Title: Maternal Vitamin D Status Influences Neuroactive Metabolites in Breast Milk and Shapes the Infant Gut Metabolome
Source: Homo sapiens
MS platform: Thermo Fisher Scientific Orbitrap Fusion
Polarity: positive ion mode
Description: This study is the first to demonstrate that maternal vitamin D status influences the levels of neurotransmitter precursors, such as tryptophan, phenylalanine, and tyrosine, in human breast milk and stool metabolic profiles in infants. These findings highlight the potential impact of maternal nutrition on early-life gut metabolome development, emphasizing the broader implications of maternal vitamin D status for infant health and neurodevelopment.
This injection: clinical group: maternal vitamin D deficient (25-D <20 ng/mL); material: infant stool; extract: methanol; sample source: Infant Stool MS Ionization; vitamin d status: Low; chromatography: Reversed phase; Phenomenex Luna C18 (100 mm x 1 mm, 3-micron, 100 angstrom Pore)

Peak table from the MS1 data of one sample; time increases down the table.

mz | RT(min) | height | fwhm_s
373.718 | 11.22 | 5.6e4 | 8
247.108 | 11.22 | 3.1e4 | 9
485.203 | 11.23 | 7.6e4 | 8
452.224 | 11.24 | 3.8e4 | 9
381.187 | 11.26 | 5.4e4 | 8
305.157 | 11.26 | 4.9e4 | 9
269.113 | 11.26 | 2.9e4 | 8
300.202 | 11.27 | 1.8e5 | 8
182.081 | 11.27 | 3.5e4 | 9
284.088 | 11.28 | 3.6e4 | 8
136.076 | 11.28 | 2.9e4 | 12
174.112 | 11.29 | 3.5e4 | 8
342.202 | 11.29 | 3.3e4 | 9
142.086 | 11.30 | 4.4e4 | 10
431.250 | 11.30 | 3.3e4 | 13
224.092 | 11.30 | 1.4e5 | 8
160.097 | 11.30 | 1.2e5 | 8
589.264 | 11.30 | 5.6e4 | 9
322.176 | 11.30 | 4.3e4 | 8
439.164 | 11.30 | 4.0e4 | 8
295.129 | 11.32 | 1.5e5 | 8
295.115 | 11.32 | 1.5e5 | 8
346.197 | 11.32 | 1.4e5 | 18
564.287 | 11.32 | 8.4e4 | 8
226.127 | 11.32 | 2.8e4 | 7
302.150 | 11.32 | 5.2e4 | 24
425.192 | 11.34 | 4.0e4 | 9
214.149 | 11.35 | 4.8e4 | 12
162.112 | 11.35 | 3.3e4 | 9
234.134 | 11.35 | 3.0e4 | 11
310.201 | 11.35 | 2.9e4 | 8
401.166 | 11.36 | 6.6e4 | 8
216.114 | 11.37 | 7.3e4 | 9
144.081 | 11.37 | 7.1e4 | 7
325.187 | 11.37 | 4.3e4 | 9
155.604 | 11.38 | 3.1e4 | 9
373.269 | 11.40 | 2.9e4 | 9
508.192 | 11.43 | 8.5e4 | 9
192.069 | 11.43 | 8.0e4 | 8
144.066 | 11.43 | 6.5e4 | 12
